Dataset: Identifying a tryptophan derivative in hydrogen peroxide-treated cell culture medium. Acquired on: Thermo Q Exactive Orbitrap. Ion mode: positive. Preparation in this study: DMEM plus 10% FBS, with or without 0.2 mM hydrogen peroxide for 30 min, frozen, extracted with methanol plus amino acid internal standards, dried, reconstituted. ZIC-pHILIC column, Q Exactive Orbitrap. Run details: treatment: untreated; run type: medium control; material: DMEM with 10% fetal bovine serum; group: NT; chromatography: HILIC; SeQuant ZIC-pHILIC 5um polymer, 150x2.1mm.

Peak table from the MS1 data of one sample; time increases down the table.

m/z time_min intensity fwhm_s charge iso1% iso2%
213.1590 7.46 3.6e4 8 - - -
313.0841 7.46 3.1e4 15 - - -
127.0744 7.49 1.6e5 13 - - -
102.0666 7.49 7.7e4 13 - - -
76.0762 7.49 6.7e4 15 - - -
332.0952 7.49 6.3e4 27 - - -
191.0786 7.49 6.2e4 12 - - -
121.0722 7.49 3.7e4 8 - - -
160.0241 7.49 3.4e4 15 - - -
126.0774 7.51 9.0e4 17 - - -
318.1237 7.51 7.4e4 22 - - -
171.0757 7.51 4.7e4 15 - - -
194.0547 7.51 3.2e4 15 - - -
117.0677 7.53 7.7e4 9 - - -
141.0655 7.53 3.1e4 14 - - -
172.0729 7.55 3.6e5 17 1 7 -
307.0426 7.55 3.2e5 22 1 9 -
107.9671 7.55 1.8e5 7 - - -
261.0855 7.55 4.2e4 12 - - -
163.0345 7.55 3.9e4 14 - - -
183.1850 7.55 3.5e4 33 - - -
373.1470 7.55 3.0e4 14 - - -
168.0894 7.57 3.2e5 14 - - -
162.0755 7.57 3.2e5 14 - - -
117.0678 7.57 1.3e5 10 - - -
136.0634 7.57 1.1e5 18 - - -
84.0449 7.57 9.3e4 19 - - -
259.9874 7.57 3.6e4 13 - - -
310.0381 7.57 3.6e4 23 - - -
124.0423 7.57 3.5e4 8 - - -
131.0734 7.59 8.7e4 10 - - -
560.1454 7.59 7.3e4 12 - - -
145.0494 7.59 7.0e4 15 - - -
561.1426 7.59 4.9e4 14 - - -
130.0864 7.59 4.3e4 14 - - -
175.0708 7.59 3.4e4 19 - - -
319.0952 7.59 3.3e4 43 - - -
444.4030 7.59 3.0e4 31 - - -
333.0923 7.61 7.3e4 26 - - -
219.0754 7.61 5.0e4 17 - - -
114.0552 7.61 2.8e4 11 - - -
293.0691 7.63 1.6e5 20 - - -
225.0286 7.63 4.3e4 15 - - -
407.1983 7.63 3.7e4 10 - - -
122.0715 7.63 3.0e4 14 - - -
376.0463 7.63 2.8e4 10 - - -
204.0550 7.66 1.1e5 20 - - -
309.0366 7.66 5.9e4 22 - - -
138.0138 7.66 5.2e4 14 - - -
137.0167 7.66 4.8e4 14 - - -
131.0204 7.66 4.8e4 13 - - -
192.9438 7.66 3.7e4 11 - - -
163.1111 7.66 3.5e4 9 - - -
163.0357 7.66 3.2e4 11 - - -
165.0769 7.66 2.8e4 15 - - -
401.1782 7.68 2.8e5 15 1 15 -
107.9671 7.68 2.3e5 14 - - -
271.0872 7.68 2.0e5 19 - - -
87.1089 7.68 9.8e4 19 - - -
194.0839 7.68 9.5e4 11 - - -
138.0718 7.68 7.1e4 13 - - -
370.2322 7.68 6.2e4 43 - - -
213.0928 7.68 5.6e4 22 - - -
145.1332 7.68 5.3e4 15 - - -
125.0380 7.68 5.3e4 17 - - -
173.0569 7.68 5.1e4 16 - - -
408.1953 7.68 3.9e4 12 - - -
295.2086 7.68 3.8e4 13 - - -
200.0480 7.70 3.7e5 22 - - -
400.1813 7.70 2.0e5 19 - - -
132.1853 7.70 1.1e5 18 - - -
209.0513 7.70 5.4e4 16 - - -
87.1029 7.70 5.1e4 10 - - -
258.0925 7.70 4.5e4 16 - - -
226.1927 7.70 4.2e4 18 - - -
274.0698 7.70 4.1e4 18 - - -
309.0427 7.70 4.0e4 16 - - -
279.2515 7.70 3.4e4 33 - - -
235.0933 7.70 3.4e4 27 - - -
139.1487 7.72 3.3e5 15 - - -
106.0865 7.72 3.0e5 18 - - -
265.0630 7.72 1.9e5 19 - - -
112.0507 7.72 1.2e5 20 - - -
91.1136 7.72 8.2e4 11 - - -
123.0555 7.72 7.3e4 9 - - -
438.2409 7.72 5.5e4 15 - - -
348.1604 7.72 5.4e4 10 - - -
467.1873 7.72 4.4e4 18 - - -
234.0964 7.72 4.0e4 27 - - -
217.0955 7.72 3.5e4 11 - - -
235.0493 7.72 3.2e4 19 - - -
348.1730 7.72 2.9e4 19 - - -
212.1509 7.74 1.8e5 44 - - -
402.1750 7.74 4.9e4 18 - - -
261.0425 7.74 4.5e4 11 - - -
417.2557 7.74 4.1e4 13 - - -
378.9041 7.74 2.9e4 20 - - -
264.1925 7.74 2.8e4 7 - - -
122.0964 7.74 2.8e4 10 - - -
210.0784 7.76 1.9e5 22 - - -
154.0833 7.76 1.7e5 15 - - -
202.0833 7.76 8.2e4 20 - - -
131.6819 7.76 7.5e4 8 - - -
82.0657 7.76 7.4e4 14 - - -
319.0534 7.76 6.1e4 19 - - -
180.1449 7.76 5.4e4 15 - - -
201.0512 7.76 4.5e4 19 - - -
321.1774 7.76 4.4e4 16 - - -
628.3162 7.76 4.2e4 21 - - -
278.6117 7.76 3.9e4 18 - - -
148.9930 7.76 3.9e4 16 - - -
221.0338 7.76 3.4e4 14 - - -
270.2125 7.76 2.8e4 11 - - -
173.1278 7.78 2.7e5 15 - - -
91.1074 7.78 1.9e5 18 - - -
343.1883 7.78 1.9e5 22 1 17 -
80.0500 7.78 1.6e5 15 - - -
115.0756 7.78 1.1e5 15 - - -
263.1955 7.78 1.1e5 14 - - -
74.0872 7.78 7.5e4 17 - - -
132.5234 7.78 7.3e4 9 - - -
174.1261 7.78 5.5e4 14 - - -
113.0478 7.78 5.2e4 15 - - -
137.1121 7.78 4.9e4 17 - - -
197.1642 7.78 4.1e4 23 - - -
186.9358 7.78 3.5e4 22 - - -
115.4040 7.78 3.1e4 31 - - -
320.2421 7.78 2.8e4 9 - - -
418.2568 7.78 2.8e4 11 - - -
138.1218 7.80 2.2e5 15 - - -
416.2590 7.80 1.2e5 15 - - -
285.1772 7.80 8.1e4 14 - - -
342.1687 7.80 6.9e4 16 - - -
423.2763 7.80 5.5e4 12 - - -
113.0711 7.80 5.1e4 28 - - -
293.1273 7.80 4.8e4 14 - - -
336.1752 7.80 4.7e4 12 - - -
461.6187 7.80 4.2e4 19 - - -
514.3105 7.80 3.9e4 42 - - -
904.7701 7.80 3.6e4 18 - - -
119.0833 7.80 3.1e4 13 - - -
85.8763 7.80 2.9e4 10 - - -
139.0896 7.82 2.5e5 21 - - -
106.0501 7.82 1.8e5 9 - - -
92.0949 7.82 1.2e5 16 - - -
86.0532 7.82 1.0e5 23 - - -
262.1275 7.82 9.7e4 19 - - -
301.1495 7.82 8.9e4 15 - - -
87.0795 7.82 8.6e4 16 - - -
97.0652 7.82 5.0e4 22 - - -
189.0863 7.82 5.0e4 15 - - -
206.0783 7.82 4.4e4 22 - - -
461.6243 7.82 3.7e4 11 - - -
133.1820 7.82 2.9e4 12 - - -
88.3562 7.82 2.9e4 29 - - -
301.0920 7.85 3.4e5 28 - - -
176.0652 7.85 1.7e5 12 - - -
124.0869 7.85 1.1e5 28 - - -
286.1518 7.85 7.7e4 22 - - -
326.1911 7.85 7.6e4 16 - - -
87.1031 7.85 5.9e4 12 - - -
212.0654 7.85 5.6e4 8 - - -
432.2365 7.85 5.0e4 14 - - -
192.0860 7.85 4.0e4 20 - - -
466.2268 7.85 3.8e4 103 - - -
131.6820 7.85 3.4e4 7 - - -
146.1649 7.85 3.3e4 76 - - -
350.2055 7.85 3.2e4 18 - - -
153.0705 7.85 3.0e4 11 - - -
337.1722 7.85 3.0e4 11 - - -
302.1198 7.87 1.9e5 22 - - -
131.0470 7.87 1.4e5 8 - - -
118.0626 7.87 1.0e5 16 - - -
252.1009 7.87 7.3e4 17 - - -
279.1102 7.87 4.5e4 24 - - -
353.4258 7.87 3.7e4 32 - - -
367.1485 7.87 3.5e4 17 - - -
340.0544 7.87 3.0e4 11 - - -
248.1483 7.87 2.9e4 19 - - -
73.0766 7.89 2.8e5 7 - - -
98.0717 7.89 1.8e5 5 - - -
212.1493 7.89 1.5e5 19 - - -
205.0812 7.89 1.2e5 17 - - -
101.0712 7.89 1.0e5 7 - - -
137.0821 7.89 5.9e4 21 - - -
85.0764 7.89 4.6e4 11 - - -
139.0977 7.89 4.6e4 10 - - -
128.0818 7.89 3.8e4 12 - - -
152.0814 7.89 3.5e4 25 - - -
127.0727 7.91 1.4e5 18 - - -
125.0379 7.91 5.6e4 15 - - -
132.2122 7.91 4.6e4 4 - - -
133.0590 7.94 1.2e5 12 - - -
138.0773 7.94 7.8e4 18 - - -
227.0630 7.94 7.1e4 18 - - -
157.0782 7.94 5.1e4 19 - - -
117.1024 7.94 4.7e4 10 - - -
139.0793 7.94 4.7e4 13 - - -
114.0552 7.94 4.1e4 26 - - -
212.2620 7.94 3.7e4 25 - - -
194.0215 7.96 1.6e5 17 - - -
261.1435 7.96 5.6e4 26 - - -
166.9797 7.96 3.8e4 13 - - -
166.0970 7.96 3.2e4 25 - - -
199.1686 7.96 3.0e4 49 - - -
89.0424 7.96 2.9e4 16 - - -
149.0574 7.99 1.4e5 20 - - -
121.0398 7.99 8.4e4 18 - - -
170.0418 7.99 5.4e4 17 - - -
338.3405 7.99 4.2e4 82 - - -
150.2800 7.99 3.7e4 9 - - -
109.0763 7.99 3.6e4 21 - - -
149.8357 7.99 2.9e4 9 - - -
259.0194 7.99 2.8e4 14 - - -
303.1229 7.99 2.8e4 21 - - -
212.0378 8.02 1.7e5 18 - - -
91.0402 8.02 1.4e5 16 - - -
200.0353 8.02 1.3e5 16 - - -
194.0840 8.02 9.5e4 22 - - -
166.1071 8.02 8.7e4 13 - - -
228.0815 8.02 8.3e4 15 - - -
107.0472 8.02 6.5e4 18 - - -
144.1016 8.02 6.1e4 14 - - -
157.0643 8.02 5.3e4 13 - - -
302.0953 8.02 5.0e4 27 - - -
134.0310 8.02 5.0e4 14 - - -
192.0236 8.02 4.9e4 20 - - -
88.0398 8.02 4.3e4 10 - - -
253.0057 8.02 3.7e4 20 - - -
130.0651 8.02 3.7e4 17 - - -
135.1166 8.02 3.5e4 53 - - -
105.0008 8.02 3.3e4 14 - - -
128.0706 8.02 3.2e4 48 - - -
277.1787 8.02 3.2e4 16 - - -
105.0372 8.02 3.0e4 11 - - -
209.0681 8.02 2.9e4 20 - - -
107.0657 8.04 3.3e5 16 - - -
157.0710 8.04 2.4e5 14 - - -
140.0441 8.04 2.1e5 14 - - -
87.0268 8.04 1.8e5 13 - - -
144.0806 8.04 1.3e5 15 - - -
205.1490 8.04 1.0e5 24 - - -
105.0502 8.04 8.7e4 14 - - -
361.1447 8.04 7.2e4 14 - - -
172.0398 8.04 7.0e4 16 - - -
206.0940 8.04 6.1e4 18 - - -
367.1587 8.04 5.9e4 14 - - -
108.0602 8.04 5.9e4 13 - - -
157.0782 8.04 5.9e4 10 - - -
131.0470 8.04 5.6e4 7 - - -
228.0346 8.04 5.6e4 13 - - -
111.0593 8.04 5.3e4 14 - - -
164.9809 8.04 4.7e4 69 - - -
149.0233 8.04 3.8e4 22 - - -
154.0719 8.04 3.8e4 16 - - -
213.0534 8.04 3.7e4 18 - - -
103.0524 8.04 3.1e4 13 - - -
260.0936 8.04 2.9e4 13 - - -
144.3853 8.04 2.8e4 10 - - -
143.0726 8.04 2.8e4 7 - - -
170.0596 8.06 5.7e4 13 - - -
157.0971 8.06 5.1e4 11 - - -
234.0487 8.06 4.7e4 14 - - -
213.0936 8.06 4.2e4 15 - - -
270.0573 8.06 4.1e4 13 - - -
219.0672 8.06 3.7e4 17 - - -
149.0634 8.06 3.1e4 14 - - -
150.0903 8.08 2.5e5 7 - - -
243.0522 8.08 2.2e5 15 1 10 -
249.0601 8.08 1.5e5 20 - - -
272.1247 8.08 5.0e4 17 - - -
139.0203 8.08 4.4e4 17 - - -
144.9501 8.08 3.2e4 22 - - -
159.0914 8.11 1.6e5 17 - - -
232.1170 8.11 1.4e5 26 - - -
118.0653 8.11 1.2e5 20 - - -
184.0712 8.11 1.2e5 19 - - -
149.9576 8.11 1.2e5 14 - - -
155.9652 8.11 9.5e4 14 - - -
132.0810 8.11 8.4e4 18 - - -
416.1837 8.11 6.3e4 18 - - -
409.1859 8.11 6.1e4 13 - - -
178.0534 8.11 4.8e4 17 - - -
211.9257 8.11 3.9e4 23 - - -
254.0799 8.11 3.8e4 15 - - -
156.1078 8.13 3.4e5 11 - - -
146.0599 8.13 2.9e5 19 1 8 -
212.1513 8.13 1.5e5 14 - - -
188.1163 8.13 6.9e4 18 - - -
70.0658 8.13 6.1e4 15 - - -
157.0967 8.13 5.7e4 17 - - -
150.1594 8.13 3.9e4 8 - - -
150.0256 8.15 2.1e5 4 - - -
156.0373 8.15 1.8e5 4 - - -
88.0910 8.15 1.3e5 8 - - -
88.0616 8.15 7.9e4 8 - - -
205.0448 8.15 6.9e4 13 - - -
188.0246 8.15 4.1e4 11 - - -
132.0750 8.15 2.8e4 9 - - -
164.0914 8.19 1.2e5 17 - - -
236.0720 8.19 4.2e4 61 - - -
145.0970 8.19 3.4e4 18 - - -
147.9834 8.19 2.7e4 59 - - -
198.1959 8.21 3.4e5 36 1 10 -
124.0870 8.21 1.1e5 66 - - -
157.0605 8.21 7.3e4 22 - - -
144.0655 8.21 3.2e4 30 - - -
315.1575 8.21 3.1e4 35 - - -
100.0510 8.24 3.8e4 15 - - -
138.0548 8.26 1.5e5 15 - - -
260.0521 8.26 3.7e4 18 - - -
191.1020 8.26 3.3e4 21 - - -
222.0966 8.28 2.3e5 16 1 7 -
200.1752 8.33 1.7e5 15 - - -
186.0757 8.33 1.0e5 16 - - -
266.0737 8.33 4.4e4 18 - - -
188.1043 8.35 1.9e5 19 1 6 -
112.0508 8.37 3.7e5 15 - - -
113.0478 8.37 3.4e5 14 1 2 -
245.0891 8.37 2.9e5 15 1 19 -
114.0915 8.37 2.8e5 144 - - -
244.0920 8.37 2.5e5 15 1 7 21
187.1073 8.37 1.2e5 20 - - -
194.0476 8.37 9.7e4 48 - - -
189.1013 8.37 9.1e4 19 - - -
212.0395 8.37 8.7e4 11 - - -
267.0708 8.37 4.7e4 16 - - -
120.0657 8.37 4.2e4 38 - - -
206.1149 8.40 2.3e5 15 1 7 5
221.0914 8.40 1.3e5 22 - - -
224.1121 8.40 4.9e4 21 - - -
396.9151 8.40 3.0e4 39 - - -
137.9838 8.42 5.1e4 31 - - -
237.0862 8.44 1.7e5 17 1 10 -
212.0377 8.44 8.8e4 8 - - -
128.9535 8.47 3.3e5 27 - - -
257.1235 8.47 5.6e4 25 - - -
120.9724 8.47 4.4e4 29 - - -
400.8862 8.47 4.2e4 87 - - -
100.0397 8.47 3.5e4 33 - - -
144.9274 8.47 3.3e4 29 - - -
182.0478 8.49 1.2e5 15 - - -
162.9841 8.49 9.1e4 46 - - -
221.1126 8.49 5.2e4 21 - - -
90.0555 8.49 3.3e4 51 - - -
267.0578 8.49 2.8e4 15 - - -
141.0508 8.51 1.6e5 29 1 10 10
217.1176 8.51 8.9e4 23 1 9 -
122.0065 8.51 7.6e4 33 1 12 14
81.0453 8.51 5.6e4 26 - - -
278.9022 8.51 3.1e4 31 - - -
203.1386 8.53 1.8e5 14 1 8 -
148.0965 8.53 1.2e5 15 - - -
212.1501 8.53 9.0e4 12 - - -
299.1091 8.53 3.8e4 29 - - -
145.0134 8.53 3.0e4 46 - - -
198.1232 8.56 1.5e5 15 1 8 -
218.1146 8.56 7.6e4 22 - - -
120.1021 8.56 6.4e4 11 - - -
160.0965 8.56 3.9e4 55 - - -
229.1538 8.56 3.5e4 21 - - -
144.9503 8.63 2.7e4 28 - - -
118.0628 8.65 1.9e5 6 - - -
337.1130 8.65 5.7e4 15 - - -
130.0862 8.67 7.3e4 32 - - -
220.0397 8.67 3.5e4 8 - - -
152.0563 8.67 3.1e4 18 - - -
221.0738 8.70 6.6e4 9 - - -
237.0513 8.70 4.4e4 20 - - -
72.0923 8.74 3.3e5 7 - - -
212.1508 8.74 1.7e5 23 - - -
257.0733 8.74 1.1e5 15 - - -
288.2019 8.74 6.7e4 22 - - -
202.0418 8.74 6.2e4 13 - - -
84.0813 8.74 5.7e4 20 - - -
212.1383 8.74 3.4e4 28 - - -
124.0436 8.74 2.7e4 9 - - -
118.0161 8.76 2.4e5 8 - - -
127.1229 8.76 1.3e5 18 - - -
336.1193 8.76 5.3e4 16 - - -
168.0634 8.76 3.0e4 18 - - -
118.1557 8.78 2.7e5 12 - - -
212.1487 8.78 1.0e5 11 - - -
72.0479 8.78 8.8e4 14 - - -
72.1145 8.78 8.4e4 9 - - -
119.0596 8.78 3.9e4 8 - - -
91.0296 8.78 3.4e4 60 - - -
212.2618 8.78 3.1e4 13 - - -
162.0495 8.80 3.2e5 17 - - -
124.0746 8.80 2.3e5 14 - - -
196.0629 8.80 1.5e5 17 - - -
119.0655 8.80 9.6e4 12 - - -
301.1098 8.80 6.8e4 16 - - -
394.2058 8.80 6.3e4 18 - - -
320.1419 8.80 6.0e4 18 - - -
257.1457 8.80 5.9e4 13 - - -
228.1220 8.80 3.8e4 22 - - -
211.9258 8.80 3.5e4 20 - - -
239.0887 8.80 3.2e4 13 - - -
412.1714 8.80 3.1e4 14 - - -
